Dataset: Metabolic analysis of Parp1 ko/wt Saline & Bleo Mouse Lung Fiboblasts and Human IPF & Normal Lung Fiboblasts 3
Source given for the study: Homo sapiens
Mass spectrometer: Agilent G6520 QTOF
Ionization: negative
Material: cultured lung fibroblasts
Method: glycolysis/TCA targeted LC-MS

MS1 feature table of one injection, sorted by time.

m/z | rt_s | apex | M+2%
174.990 | 2000 | 8.6e2 | -
994.035 | 2000 | 6.2e2 | -
223.020 | 2000 | 6.1e2 | -
305.021 | 2001 | 7.8e2 | -
176.988 | 2002 | 9.9e2 | -
249.974 | 2002 | 6.8e2 | -
173.959 | 2002 | 6.5e2 | -
332.915 | 2003 | 6.8e2 | -
250.035 | 2003 | 5.0e2 | -
417.073 | 2004 | 6.7e2 | -
174.954 | 2005 | 1.1e3 | -
177.040 | 2005 | 7.6e2 | -
130.088 | 2005 | 5.3e2 | -
305.249 | 2006 | 5.4e2 | -
211.066 | 2006 | 5.2e2 | -
608.103 | 2007 | 6.8e2 | -
269.245 | 2007 | 5.7e2 | -
138.020 | 2008 | 5.4e2 | -
423.087 | 2009 | 5.0e2 | -
274.049 | 2010 | 8.0e2 | -
449.099 | 2010 | 6.1e2 | -
209.935 | 2011 | 8.5e2 | -
271.087 | 2011 | 6.5e2 | -
316.057 | 2011 | 4.6e2 | -
271.155 | 2012 | 6.0e2 | -
380.988 | 2012 | 5.0e2 | -
357.932 | 2012 | 4.8e2 | -
121.031 | 2013 | 9.8e2 | -
225.078 | 2013 | 5.6e2 | -
263.052 | 2014 | 1.0e3 | -
417.075 | 2014 | 6.4e2 | -
994.029 | 2014 | 4.9e2 | -
195.030 | 2015 | 5.0e2 | -
999.021 | 2016 | 6.9e2 | -
985.003 | 2016 | 4.9e2 | -
185.153 | 2016 | 4.6e2 | -
312.908 | 2017 | 1.0e3 | -
257.924 | 2017 | 6.2e2 | -
130.087 | 2017 | 5.6e2 | -
171.099 | 2018 | 6.3e2 | -
211.061 | 2018 | 6.1e2 | -
151.050 | 2018 | 5.4e2 | -
387.016 | 2018 | 5.3e2 | -
357.932 | 2019 | 5.8e2 | -
197.808 | 2019 | 5.4e2 | -
234.922 | 2020 | 4.6e2 | -
325.020 | 2021 | 6.0e2 | -
828.984 | 2021 | 5.7e2 | -
138.017 | 2021 | 5.6e2 | -
249.973 | 2021 | 5.5e2 | -
234.003 | 2021 | 4.7e2 | -
274.053 | 2022 | 6.8e2 | -
1046.004 | 2023 | 8.2e2 | -
603.956 | 2023 | 6.7e2 | -
332.915 | 2023 | 6.2e2 | -
347.011 | 2023 | 6.0e2 | -
999.007 | 2023 | 5.7e2 | -
288.909 | 2025 | 8.1e2 | -
693.976 | 2025 | 6.7e2 | -
177.038 | 2026 | 7.8e2 | -
280.975 | 2026 | 5.3e2 | -
146.023 | 2026 | 4.6e2 | -
593.980 | 2027 | 4.7e2 | -
136.934 | 2028 | 9.0e2 | -
150.935 | 2028 | 5.5e2 | -
250.039 | 2028 | 5.0e2 | -
347.007 | 2029 | 7.5e2 | -
242.173 | 2029 | 5.4e2 | -
345.091 | 2029 | 5.2e2 | -
151.051 | 2029 | 5.0e2 | -
265.149 | 2030 | 5.5e2 | -
274.051 | 2031 | 1.1e3 | -
199.166 | 2031 | 5.2e2 | -
336.898 | 2032 | 6.7e2 | -
316.064 | 2032 | 5.0e2 | -
129.091 | 2033 | 1.0e3 | -
279.232 | 2033 | 6.5e2 | -
152.929 | 2033 | 5.8e2 | -
757.978 | 2034 | 6.9e2 | -
866.995 | 2034 | 6.1e2 | -
121.034 | 2035 | 9.1e2 | -
796.022 | 2035 | 6.8e2 | -
303.232 | 2035 | 5.8e2 | -
305.244 | 2035 | 4.8e2 | -
209.933 | 2037 | 6.1e2 | -
152.936 | 2037 | 4.7e2 | -
293.178 | 2038 | 8.5e2 | -
136.936 | 2038 | 5.9e2 | -
92.927 | 2038 | 5.5e2 | -
234.921 | 2038 | 4.8e2 | -
365.029 | 2038 | 4.6e2 | -
982.298 | 2039 | 5.0e2 | -
257.925 | 2040 | 5.6e2 | -
187.096 | 2041 | 5.2e2 | -
305.018 | 2042 | 8.3e2 | -
293.174 | 2042 | 7.2e2 | -
1006.981 | 2042 | 5.5e2 | -
181.004 | 2042 | 4.8e2 | -
173.955 | 2043 | 7.2e2 | -
299.003 | 2044 | 1.1e3 | -
262.061 | 2044 | 7.6e2 | -
994.039 | 2044 | 6.3e2 | -
250.982 | 2044 | 4.7e2 | -
1032.005 | 2044 | 4.6e2 | -
209.067 | 2045 | 7.3e2 | -
262.065 | 2045 | 5.3e2 | -
279.230 | 2045 | 5.1e2 | -
316.062 | 2047 | 5.4e2 | -
423.087 | 2049 | 7.4e2 | -
249.973 | 2049 | 5.3e2 | -
225.080 | 2049 | 4.6e2 | -
130.087 | 2051 | 6.9e2 | -
113.022 | 2051 | 5.0e2 | -
116.073 | 2052 | 5.4e2 | -
271.156 | 2053 | 7.1e2 | -
234.922 | 2053 | 6.4e2 | -
150.935 | 2053 | 6.1e2 | -
709.940 | 2053 | 5.6e2 | -
177.040 | 2054 | 8.0e2 | -
173.958 | 2054 | 7.1e2 | -
171.102 | 2054 | 5.4e2 | -
436.082 | 2054 | 4.7e2 | -
271.083 | 2055 | 7.5e2 | -
796.019 | 2055 | 6.1e2 | -
449.100 | 2055 | 5.7e2 | -
982.399 | 2055 | 5.3e2 | -
305.021 | 2056 | 7.1e2 | -
796.027 | 2056 | 7.0e2 | -
174.956 | 2056 | 6.7e2 | -
999.017 | 2056 | 6.0e2 | -
828.979 | 2056 | 5.8e2 | -
223.021 | 2058 | 7.8e2 | -
249.977 | 2058 | 6.2e2 | -
195.030 | 2058 | 5.2e2 | -
858.980 | 2058 | 4.9e2 | -
423.089 | 2059 | 5.7e2 | -
136.890 | 2060 | 1.1e3 | -
325.020 | 2060 | 7.0e2 | -
271.152 | 2060 | 6.9e2 | -
192.953 | 2061 | 6.1e2 | -
305.249 | 2061 | 5.6e2 | -
1031.014 | 2062 | 9.0e2 | -
256.992 | 2062 | 6.0e2 | -
380.981 | 2063 | 5.7e2 | -
449.095 | 2063 | 5.7e2 | -
316.064 | 2064 | 5.1e2 | -
242.174 | 2064 | 4.6e2 | -
176.987 | 2065 | 9.2e2 | -
174.953 | 2065 | 6.8e2 | -
257.923 | 2065 | 6.4e2 | -
989.019 | 2065 | 5.7e2 | -
1005.013 | 2065 | 5.2e2 | -
339.030 | 2066 | 5.6e2 | -
1036.073 | 2066 | 4.8e2 | -
171.102 | 2067 | 5.5e2 | -
593.973 | 2068 | 4.7e2 | -
253.216 | 2069 | 1.1e3 | -
314.910 | 2069 | 4.7e2 | -
248.044 | 2070 | 1.0e3 | -
724.105 | 2070 | 5.0e2 | -
293.180 | 2072 | 6.9e2 | -
325.016 | 2072 | 6.4e2 | -
116.071 | 2073 | 5.2e2 | -
130.085 | 2073 | 4.9e2 | -
299.006 | 2074 | 6.6e2 | -
242.175 | 2074 | 4.7e2 | -
288.907 | 2077 | 6.5e2 | -
449.096 | 2077 | 5.6e2 | -
882.027 | 2077 | 4.6e2 | -
177.040 | 2078 | 9.4e2 | -
121.031 | 2079 | 1.0e3 | -
314.906 | 2079 | 5.3e2 | -
1034.991 | 2080 | 6.7e2 | -
209.065 | 2082 | 8.3e2 | -
262.062 | 2082 | 7.2e2 | -
249.975 | 2082 | 5.7e2 | -
299.000 | 2083 | 8.8e2 | -
225.077 | 2083 | 5.9e2 | -
190.015 | 2085 | 4.6e2 | -
999.015 | 2086 | 6.7e2 | -
365.029 | 2086 | 4.7e2 | -
271.087 | 2087 | 6.4e2 | -
994.030 | 2087 | 5.8e2 | -
116.072 | 2087 | 4.9e2 | -
209.069 | 2088 | 7.8e2 | -
152.935 | 2089 | 5.0e2 | -
249.977 | 2090 | 5.6e2 | -
234.921 | 2090 | 5.4e2 | -
146.023 | 2090 | 4.8e2 | -
1036.065 | 2092 | 5.4e2 | -
331.919 | 2092 | 5.1e2 | -
118.968 | 2094 | 4.7e2 | -
314.904 | 2095 | 6.3e2 | -
608.102 | 2095 | 4.9e2 | -
329.094 | 2095 | 4.7e2 | -
171.100 | 2097 | 8.6e2 | -
